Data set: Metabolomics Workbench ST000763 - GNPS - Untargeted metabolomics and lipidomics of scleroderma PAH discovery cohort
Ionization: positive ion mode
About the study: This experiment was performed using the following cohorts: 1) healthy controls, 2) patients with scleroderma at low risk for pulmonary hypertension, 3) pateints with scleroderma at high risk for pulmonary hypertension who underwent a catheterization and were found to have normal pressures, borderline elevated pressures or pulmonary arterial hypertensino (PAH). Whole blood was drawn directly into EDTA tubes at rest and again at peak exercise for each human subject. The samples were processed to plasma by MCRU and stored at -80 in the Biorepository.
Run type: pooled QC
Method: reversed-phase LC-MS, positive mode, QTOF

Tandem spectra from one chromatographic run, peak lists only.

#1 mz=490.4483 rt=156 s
490.4486 | 1.00
310.2123 | 0.27
100.1132 | 0.24
309.2125 | 0.23
370.2424 | 0.12
369.2502 | 0.10
430.2862 | 0.09
195.1334 | 0.02
378.0994 | 0.02

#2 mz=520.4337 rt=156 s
503.4124 | 1.00
520.4325 | 0.34
467.3872 | 0.30
503.2344 | 0.25
485.3921 | 0.16
433.1602 | 0.15
377.0972 | 0.15
184.0781 | 0.15
449.3778 | 0.15
502.3103 | 0.13

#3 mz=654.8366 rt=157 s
637.3052 | 1.00
581.2436 | 0.54
638.3105 | 0.41
525.1818 | 0.15
582.2474 | 0.14
337.0244 | 0.05
393.0864 | 0.05

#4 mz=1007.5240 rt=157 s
637.3029 | 1.00
724.4049 | 0.77
947.5191 | 0.31
654.3339 | 0.27
1007.5356 | 0.16
581.2393 | 0.13
370.3006 | 0.09
638.3065 | 0.09
735.2805 | 0.09
369.2946 | 0.08

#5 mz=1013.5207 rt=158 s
637.3047 | 1.00
736.4097 | 0.93
1013.5192 | 0.28
654.3304 | 0.22
974.9321 | 0.21
581.2412 | 0.10
659.2801 | 0.04

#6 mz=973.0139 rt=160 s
637.3075 | 1.00
638.3118 | 0.48
654.3345 | 0.28
655.3383 | 0.14
581.2446 | 0.13
582.2510 | 0.05

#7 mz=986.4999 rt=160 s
682.3673 | 1.00
637.3104 | 0.87
986.4969 | 0.35
654.3297 | 0.20
581.2409 | 0.16
659.2797 | 0.14
660.2905 | 0.05

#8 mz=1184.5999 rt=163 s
531.2762 | 1.00
1184.6069 | 0.60
637.3050 | 0.26
654.3273 | 0.09
548.2964 | 0.06
397.2024 | 0.05

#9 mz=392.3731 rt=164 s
392.3743 | 1.00
149.0231 | 0.42
150.0270 | 0.28
271.9431 | 0.23
309.1931 | 0.09
167.0354 | 0.09
375.3061 | 0.07
151.0975 | 0.06
331.9986 | 0.05
357.2927 | 0.05

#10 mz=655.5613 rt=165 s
638.3114 | 1.00
582.2471 | 0.33
655.5645 | 0.27
526.1857 | 0.07
581.2485 | 0.05

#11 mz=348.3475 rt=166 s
348.3478 | 1.00
331.0042 | 0.23
331.2822 | 0.16
313.2766 | 0.13
98.9857 | 0.12
252.9968 | 0.11
176.9888 | 0.10
100.1186 | 0.08
113.0579 | 0.06
88.1148 | 0.05

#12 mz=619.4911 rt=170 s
619.4929 | 1.00
339.2517 | 0.11
88.1139 | 0.03
532.2783 | 0.02
89.1172 | 0.01

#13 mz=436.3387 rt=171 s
335.2240 | 1.00
149.0256 | 0.67
391.2871 | 0.48
419.3498 | 0.37
363.1649 | 0.23
353.2307 | 0.23
251.0493 | 0.13
352.2049 | 0.08
133.0957 | 0.05

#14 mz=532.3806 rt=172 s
119.0858 | 1.00
120.0888 | 0.36
133.0650 | 0.21
398.2056 | 0.18
412.1869 | 0.14
264.1308 | 0.13
532.3743 | 0.12
263.1293 | 0.11
134.0686 | 0.09
397.2013 | 0.08

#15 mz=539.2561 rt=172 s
539.2545 | 1.00
159.0795 | 0.25
483.1886 | 0.14
231.0786 | 0.07
175.0141 | 0.06
253.1216 | 0.05
107.0517 | 0.04
131.0847 | 0.04
184.0746 | 0.04
117.0691 | 0.03

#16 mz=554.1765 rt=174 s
371.1011 | 1.00
355.0685 | 0.84
554.1777 | 0.25
223.0618 | 0.24
281.0531 | 0.21
266.9995 | 0.20
207.0305 | 0.14
519.1274 | 0.07
537.1611 | 0.07
297.0795 | 0.06

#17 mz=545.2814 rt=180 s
435.1708 | 1.00
545.2788 | 0.38
229.0034 | 0.32
183.0418 | 0.16
379.1078 | 0.10
165.0291 | 0.05

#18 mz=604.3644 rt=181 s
604.3602 | 1.00
587.3265 | 0.29
74.0993 | 0.25
531.2657 | 0.18
88.1136 | 0.03
229.0053 | 0.03
119.0849 | 0.02
100.1168 | 0.01

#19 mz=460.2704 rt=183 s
460.2722 | 1.00
415.2099 | 0.65
119.0861 | 0.41
135.0796 | 0.10
281.1315 | 0.06
277.1110 | 0.04
100.1100 | 0.03

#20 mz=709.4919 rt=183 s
673.5278 | 1.00
651.3817 | 0.62
649.4451 | 0.58
100.1117 | 0.54
324.2373 | 0.39
323.2359 | 0.39
365.3203 | 0.37
608.5275 | 0.35
365.1261 | 0.33
649.3231 | 0.33

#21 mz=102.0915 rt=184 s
60.0480 | 1.00
102.0934 | 0.63
60.0847 | 0.19
58.0687 | 0.10
74.0989 | 0.06

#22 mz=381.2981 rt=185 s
381.2964 | 1.00
323.2250 | 0.29
260.9550 | 0.08
364.3160 | 0.05
59.0683 | 0.04

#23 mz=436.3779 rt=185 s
391.2851 | 1.00
149.0237 | 0.88
401.3447 | 0.81
383.3349 | 0.71
367.2850 | 0.70
419.3644 | 0.50
419.3397 | 0.45
436.3798 | 0.35
351.3163 | 0.30
353.2240 | 0.29

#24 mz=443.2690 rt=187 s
323.2266 | 1.00
443.2648 | 0.53
309.2120 | 0.46
383.2458 | 0.25
383.2851 | 0.06

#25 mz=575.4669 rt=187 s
575.4618 | 1.00
557.4586 | 0.11
558.4622 | 0.03
516.3157 | 0.03
389.3410 | 0.02
474.1652 | 0.02
370.3330 | 0.02
521.4464 | 0.02
59.0622 | 0.02
319.2709 | 0.01

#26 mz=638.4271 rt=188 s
638.4282 | 1.00
59.0628 | 0.16
621.3108 | 0.08
593.3608 | 0.08
582.2510 | 0.07
621.3464 | 0.06
363.1720 | 0.03
526.1983 | 0.02
419.2225 | 0.01
581.2291 | 0.01

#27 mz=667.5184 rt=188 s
667.5186 | 1.00
323.2254 | 0.26
309.2107 | 0.19
607.4946 | 0.19
383.2492 | 0.04

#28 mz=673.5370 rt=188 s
329.2436 | 1.00
673.5334 | 0.74
367.2828 | 0.19
613.5026 | 0.07
389.2625 | 0.06

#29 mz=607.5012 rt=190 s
607.5001 | 1.00
323.2282 | 0.96
431.3921 | 0.16
590.4601 | 0.06

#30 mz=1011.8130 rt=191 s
1011.8146 | 1.00
667.5218 | 0.86
727.5465 | 0.12
309.2115 | 0.04
635.4932 | 0.04

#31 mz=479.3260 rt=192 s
479.3260 | 1.00
59.0637 | 0.23
309.2092 | 0.10
88.1127 | 0.06
419.2193 | 0.05
443.2855 | 0.04
323.2296 | 0.04
419.3439 | 0.04
441.2028 | 0.03
443.2493 | 0.03

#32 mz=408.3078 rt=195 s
149.0238 | 1.00
250.1791 | 0.85
408.3091 | 0.68
221.1755 | 0.67
391.2866 | 0.55
266.1737 | 0.25
362.3053 | 0.20
167.0348 | 0.12
81.0196 | 0.12
220.1685 | 0.10

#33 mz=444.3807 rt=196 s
444.3817 | 1.00
59.0631 | 0.38
324.2312 | 0.08
399.2548 | 0.04
384.2498 | 0.02
427.3011 | 0.02
323.2247 | 0.02
381.3763 | 0.02

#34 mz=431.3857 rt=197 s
431.3815 | 1.00
244.2550 | 0.14
161.0408 | 0.11
244.1908 | 0.09
163.1510 | 0.06
371.2202 | 0.06
193.1615 | 0.05
129.0111 | 0.05
243.0145 | 0.05
173.1376 | 0.04

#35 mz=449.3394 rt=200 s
449.3407 | 1.00
59.0632 | 0.69
389.2566 | 0.05
366.2943 | 0.03

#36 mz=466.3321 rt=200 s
466.3265 | 1.00
449.1346 | 0.37
431.0842 | 0.19
421.2650 | 0.13
421.2976 | 0.06
74.1011 | 0.04
260.9786 | 0.03
209.0244 | 0.03
223.1317 | 0.02

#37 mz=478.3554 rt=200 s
88.1134 | 1.00
88.0764 | 0.21
460.1893 | 0.05

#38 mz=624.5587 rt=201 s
624.5638 | 1.00
579.4911 | 0.42
431.3899 | 0.32
561.5110 | 0.29
561.4897 | 0.27
165.0886 | 0.26
571.5197 | 0.15
622.5488 | 0.13
59.0614 | 0.12
543.4850 | 0.12

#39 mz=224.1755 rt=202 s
224.1765 | 1.00
164.1151 | 0.39
123.0562 | 0.21
165.0929 | 0.17
182.0921 | 0.12
165.0565 | 0.08
124.0878 | 0.07
77.0438 | 0.06
140.0836 | 0.05
122.0687 | 0.05

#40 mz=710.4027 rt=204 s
710.4044 | 1.00
650.1598 | 0.11
531.2816 | 0.08
693.3643 | 0.04
650.2783 | 0.04
665.3427 | 0.03
650.3629 | 0.03
74.0998 | 0.03
184.0714 | 0.01
650.3269 | 0.01

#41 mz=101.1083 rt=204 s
101.1105 | 1.00
59.0634 | 0.32
84.0897 | 0.14
56.0604 | 0.12
55.0578 | 0.08
60.0509 | 0.03
84.1084 | 0.02
60.0829 | 0.01

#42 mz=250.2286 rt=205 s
250.2277 | 1.00
166.1348 | 0.57
124.0855 | 0.52
208.1831 | 0.34
166.0661 | 0.20
123.0778 | 0.17
208.1732 | 0.10
125.1077 | 0.10
215.1288 | 0.09
208.1956 | 0.06

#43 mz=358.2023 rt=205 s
341.0958 | 1.00
256.9647 | 0.23
229.0442 | 0.09
167.0868 | 0.08
313.1425 | 0.07
149.0223 | 0.06
247.0577 | 0.04

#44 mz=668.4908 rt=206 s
668.4909 | 1.00
651.3607 | 0.13
569.3818 | 0.09
100.1119 | 0.06
651.3340 | 0.04
119.0874 | 0.04
633.5388 | 0.03
273.2592 | 0.03
147.0632 | 0.01
88.0762 | 0.01

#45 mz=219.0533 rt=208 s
98.9759 | 1.00
159.0332 | 0.31
158.9977 | 0.18
203.1411 | 0.06
54.9892 | 0.05

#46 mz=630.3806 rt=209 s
630.3813 | 1.00
531.2756 | 0.42
100.1137 | 0.11
119.0865 | 0.08
397.2024 | 0.05
307.1209 | 0.02
263.1267 | 0.02
411.1825 | 0.02
133.0645 | 0.02

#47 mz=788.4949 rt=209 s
788.4927 | 1.00
184.0749 | 0.50
770.5332 | 0.11
59.0640 | 0.08
728.3013 | 0.06
728.3851 | 0.02
668.3403 | 0.02

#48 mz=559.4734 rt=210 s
559.4689 | 1.00
447.3479 | 0.07
523.4455 | 0.04
541.4773 | 0.04
499.3383 | 0.04
119.0883 | 0.02
295.1968 | 0.02
541.4541 | 0.02
205.2016 | 0.02
305.2488 | 0.02

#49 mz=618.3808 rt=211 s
618.3740 | 1.00
88.1134 | 0.23
531.2822 | 0.11
559.1636 | 0.04
88.0803 | 0.04
573.3107 | 0.04
119.0850 | 0.02
559.1971 | 0.01
500.1319 | 0.01
498.1579 | 0.01

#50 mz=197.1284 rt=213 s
197.1254 | 1.00
155.9799 | 0.59
113.0352 | 0.45
113.9501 | 0.43
152.9308 | 0.28
141.0936 | 0.24
154.9867 | 0.16
155.0781 | 0.15
155.0943 | 0.14
137.1115 | 0.09

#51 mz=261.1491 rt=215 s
98.9747 | 1.00
160.0343 | 0.62
140.0056 | 0.60
201.0645 | 0.45
141.0067 | 0.41
99.9797 | 0.38
261.1483 | 0.36
159.0007 | 0.34
178.0594 | 0.24
159.0320 | 0.21

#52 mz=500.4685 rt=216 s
500.4717 | 1.00
100.1130 | 0.57
374.9763 | 0.08
83.0881 | 0.07
429.3611 | 0.05
483.3311 | 0.05
483.4374 | 0.04
465.4216 | 0.04
483.3011 | 0.03
365.3498 | 0.02

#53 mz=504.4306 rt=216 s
428.3661 | 1.00
446.3765 | 0.41
504.4264 | 0.41
324.2290 | 0.09
88.1115 | 0.06
337.2205 | 0.06
165.0914 | 0.05
187.1441 | 0.05

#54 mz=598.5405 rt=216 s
545.4893 | 1.00
563.5002 | 0.68
581.5138 | 0.64
598.5396 | 0.36
527.4893 | 0.29
219.1725 | 0.16
527.4705 | 0.15
281.2354 | 0.07
220.1810 | 0.07
563.5327 | 0.06

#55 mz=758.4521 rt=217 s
758.4511 | 1.00
184.0742 | 0.11
88.1133 | 0.10
671.3432 | 0.02
281.0425 | 0.02
654.3663 | 0.01
281.0547 | 0.01
221.0798 | 0.01
88.0772 | 0.01

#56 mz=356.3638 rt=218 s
356.3657 | 1.00
59.0642 | 1.00
298.3118 | 0.36
100.1102 | 0.33
156.0996 | 0.22
227.1190 | 0.21
339.3245 | 0.17
88.1109 | 0.16
249.1948 | 0.15
161.1022 | 0.09

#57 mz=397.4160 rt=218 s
337.2433 | 1.00
100.1148 | 0.70
397.4153 | 0.46
298.3053 | 0.15
338.2482 | 0.15
337.0034 | 0.08
59.0636 | 0.07
216.9424 | 0.07
173.0462 | 0.06
155.0331 | 0.05

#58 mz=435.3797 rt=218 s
435.3812 | 1.00
362.1838 | 0.24
418.1682 | 0.13
352.1809 | 0.09
211.0777 | 0.09
361.1739 | 0.05
306.1093 | 0.04
212.0749 | 0.04
183.0409 | 0.03
352.2061 | 0.03

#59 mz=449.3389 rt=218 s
449.3416 | 1.00
59.0631 | 0.69

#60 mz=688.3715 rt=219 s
671.3472 | 1.00
688.3737 | 0.66
551.2789 | 0.62
671.3169 | 0.34
503.3006 | 0.26
411.2077 | 0.23
511.2523 | 0.21
628.3327 | 0.19
431.2384 | 0.18
465.1813 | 0.16

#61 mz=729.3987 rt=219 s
729.3904 | 1.00
59.0639 | 0.05
669.2731 | 0.04

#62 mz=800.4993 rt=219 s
800.4979 | 1.00
59.0633 | 0.07
797.9360 | 0.04
738.3959 | 0.04
391.2850 | 0.03
184.0728 | 0.02
401.3453 | 0.02
150.0267 | 0.01

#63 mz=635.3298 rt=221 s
635.3277 | 1.00
579.2635 | 0.21
523.1999 | 0.15
467.1367 | 0.08
219.1744 | 0.04
279.1177 | 0.03
223.0524 | 0.02
163.1125 | 0.02
361.0986 | 0.02
335.1796 | 0.02

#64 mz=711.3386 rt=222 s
711.3354 | 1.00
651.1553 | 0.12
59.0628 | 0.11
651.3423 | 0.06
651.4406 | 0.06
607.1451 | 0.01

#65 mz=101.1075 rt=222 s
101.1096 | 1.00
59.0638 | 0.48
84.0910 | 0.23
56.0613 | 0.12
55.0572 | 0.10
60.0515 | 0.03
55.0688 | 0.03

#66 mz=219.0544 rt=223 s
98.9752 | 1.00
159.0324 | 0.30
158.9945 | 0.15
54.9866 | 0.10

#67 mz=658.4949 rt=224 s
658.4899 | 1.00
177.0906 | 0.28
598.4374 | 0.13
598.4124 | 0.08
459.2610 | 0.05
100.1129 | 0.05
598.3628 | 0.04
555.2557 | 0.04
641.3815 | 0.03
641.4152 | 0.03

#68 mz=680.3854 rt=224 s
680.3953 | 1.00
635.3311 | 0.50
645.3077 | 0.29
579.2527 | 0.23
523.2136 | 0.20
102.1280 | 0.15
620.2516 | 0.14
635.3022 | 0.11
617.3849 | 0.11
579.2884 | 0.10

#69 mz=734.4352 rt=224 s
616.1775 | 1.00
635.3337 | 0.09
674.2309 | 0.09
674.2081 | 0.05
635.3142 | 0.05
699.4645 | 0.05
184.0739 | 0.04

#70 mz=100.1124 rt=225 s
55.0580 | 1.00
100.1152 | 0.98
83.0880 | 0.88

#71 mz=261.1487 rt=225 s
98.9764 | 1.00
99.9801 | 0.33
201.0269 | 0.24
141.0077 | 0.21
160.0332 | 0.20
158.9966 | 0.16
159.0328 | 0.11
140.0185 | 0.11
201.0592 | 0.10
141.0399 | 0.08

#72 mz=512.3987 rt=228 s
512.4061 | 1.00
421.3688 | 0.42
327.2036 | 0.29
477.3690 | 0.22
495.3607 | 0.21
379.3490 | 0.18
495.3889 | 0.11
407.3548 | 0.09
391.3630 | 0.09
361.2891 | 0.09

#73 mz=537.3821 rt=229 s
403.3076 | 1.00
385.2948 | 0.80
537.3855 | 0.56
239.2402 | 0.16
479.2180 | 0.13
520.1437 | 0.11
281.0574 | 0.10
129.0557 | 0.08
417.2667 | 0.08
393.2416 | 0.06

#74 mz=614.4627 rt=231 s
614.4649 | 1.00
177.0903 | 0.29
415.2266 | 0.04
133.0645 | 0.03
489.0640 | 0.02
569.3940 | 0.02
281.2480 | 0.02
554.2589 | 0.01
569.3627 | 0.01
555.1795 | 0.01

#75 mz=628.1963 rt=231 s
371.1012 | 1.00
355.0706 | 0.90
628.1964 | 0.59
445.1220 | 0.24
223.0639 | 0.22
266.9994 | 0.19
281.0515 | 0.19
341.0197 | 0.17
429.0894 | 0.14
297.0819 | 0.07

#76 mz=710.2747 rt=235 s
710.2838 | 1.00
666.4229 | 0.32
537.0168 | 0.23
100.1135 | 0.19
650.1276 | 0.16
650.1519 | 0.06
625.4272 | 0.06
615.0787 | 0.06
197.0775 | 0.05
650.1761 | 0.03

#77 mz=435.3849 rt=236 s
417.3783 | 1.00
435.3800 | 0.43
418.1653 | 0.24
59.0679 | 0.16
84.0816 | 0.14
352.1989 | 0.11
88.1150 | 0.06

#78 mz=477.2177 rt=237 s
435.1718 | 1.00
477.2109 | 0.58
229.0021 | 0.57
183.0397 | 0.23
361.0988 | 0.19
379.1100 | 0.14
165.0277 | 0.13
417.1586 | 0.13
117.0096 | 0.12
229.0179 | 0.09

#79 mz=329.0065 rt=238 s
98.9849 | 1.00
250.9988 | 0.41
174.9904 | 0.39
329.0061 | 0.35
253.0035 | 0.30
176.9894 | 0.15
252.9932 | 0.06
128.9522 | 0.05

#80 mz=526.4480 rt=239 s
526.4429 | 1.00
88.1128 | 0.28
473.4357 | 0.24
491.4474 | 0.17
327.2136 | 0.16
133.0817 | 0.12
509.3810 | 0.10
509.4399 | 0.08
413.2661 | 0.02
88.0805 | 0.02

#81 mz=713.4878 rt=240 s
653.3795 | 1.00
584.3262 | 0.95
219.1778 | 0.93
528.2665 | 0.89
102.1266 | 0.36
472.2033 | 0.34
163.1186 | 0.30
528.2936 | 0.18
413.2661 | 0.16
163.1110 | 0.10

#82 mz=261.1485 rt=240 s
98.9762 | 1.00
141.0044 | 0.45
201.0661 | 0.39
160.0387 | 0.37
99.9804 | 0.35
140.0007 | 0.31
159.9960 | 0.20
158.9960 | 0.19
218.9509 | 0.18
200.9680 | 0.18

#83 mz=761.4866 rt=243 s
761.4871 | 1.00
219.1750 | 0.88
744.4615 | 0.10
179.1067 | 0.04
688.4006 | 0.04

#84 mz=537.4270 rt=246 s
537.4276 | 1.00
59.0633 | 0.23
477.3270 | 0.18
337.2061 | 0.06
477.2045 | 0.03
433.3121 | 0.02
479.1948 | 0.02
433.2826 | 0.01
361.1074 | 0.01
519.3510 | 0.01

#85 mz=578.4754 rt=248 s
561.4901 | 1.00
543.4807 | 0.26
479.3758 | 0.09
449.3591 | 0.05
280.2384 | 0.05
279.2336 | 0.05
525.4799 | 0.05

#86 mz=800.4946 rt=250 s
782.5681 | 1.00
184.0731 | 0.23
393.2845 | 0.05
740.3962 | 0.04

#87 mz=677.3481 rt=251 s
617.1813 | 1.00
677.3470 | 0.91
59.0631 | 0.10
616.1841 | 0.09
617.4270 | 0.05

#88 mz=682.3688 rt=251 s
641.2755 | 1.00
665.3568 | 0.46
237.1682 | 0.25
682.3699 | 0.20
665.3334 | 0.20
133.0632 | 0.20
119.0833 | 0.10
307.1161 | 0.10
531.2790 | 0.10
411.1856 | 0.09

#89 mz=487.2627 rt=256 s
487.2601 | 1.00
353.1888 | 0.38
211.0534 | 0.06
83.0496 | 0.06
171.1184 | 0.05
323.1768 | 0.04
147.0784 | 0.02
133.0733 | 0.02
156.0943 | 0.02
267.1130 | 0.02

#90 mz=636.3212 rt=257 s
619.2999 | 1.00
589.2877 | 0.13

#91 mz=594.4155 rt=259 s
594.4152 | 1.00
577.3906 | 0.88
119.0846 | 0.30
559.4588 | 0.16
559.4866 | 0.11
541.4912 | 0.09
577.4933 | 0.08
419.3561 | 0.06
558.4911 | 0.06
487.0535 | 0.06

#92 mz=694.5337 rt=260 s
579.5366 | 1.00
694.5273 | 0.41

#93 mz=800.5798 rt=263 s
782.5670 | 1.00
184.0724 | 0.17

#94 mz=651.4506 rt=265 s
416.2545 | 1.00
198.0877 | 0.96
219.1741 | 0.71
184.0735 | 0.63
634.4209 | 0.25
185.0773 | 0.14
591.4383 | 0.13
130.0242 | 0.11
220.0825 | 0.09
203.1442 | 0.08

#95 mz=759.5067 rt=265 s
759.5055 | 1.00
219.1737 | 0.74
184.0730 | 0.50
655.3953 | 0.13
177.1269 | 0.13
742.4846 | 0.11
185.0720 | 0.05
699.4214 | 0.04
630.3264 | 0.04
697.4169 | 0.04

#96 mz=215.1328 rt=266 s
154.9778 | 1.00
113.9511 | 0.90
173.1304 | 0.15
174.0097 | 0.12
69.9609 | 0.09
198.1277 | 0.09
131.9690 | 0.07

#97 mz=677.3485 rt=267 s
617.1838 | 1.00
616.1791 | 0.11
339.3468 | 0.09
558.1625 | 0.05

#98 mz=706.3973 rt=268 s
88.1134 | 1.00
184.0737 | 0.99
675.2170 | 0.62
607.3535 | 0.59
451.3365 | 0.51
607.3187 | 0.47
413.2676 | 0.39
689.4904 | 0.25
621.3995 | 0.24
100.1165 | 0.14

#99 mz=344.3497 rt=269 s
344.3521 | 1.00
327.0788 | 0.99
327.0092 | 0.33
98.9845 | 0.14
174.9908 | 0.13
251.0002 | 0.11
233.0376 | 0.07
215.0315 | 0.06
327.2046 | 0.05
153.0659 | 0.04

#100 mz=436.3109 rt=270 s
419.1679 | 1.00
149.0240 | 0.51
391.2855 | 0.50
376.2898 | 0.15
167.0341 | 0.09
279.1615 | 0.07
419.3143 | 0.06
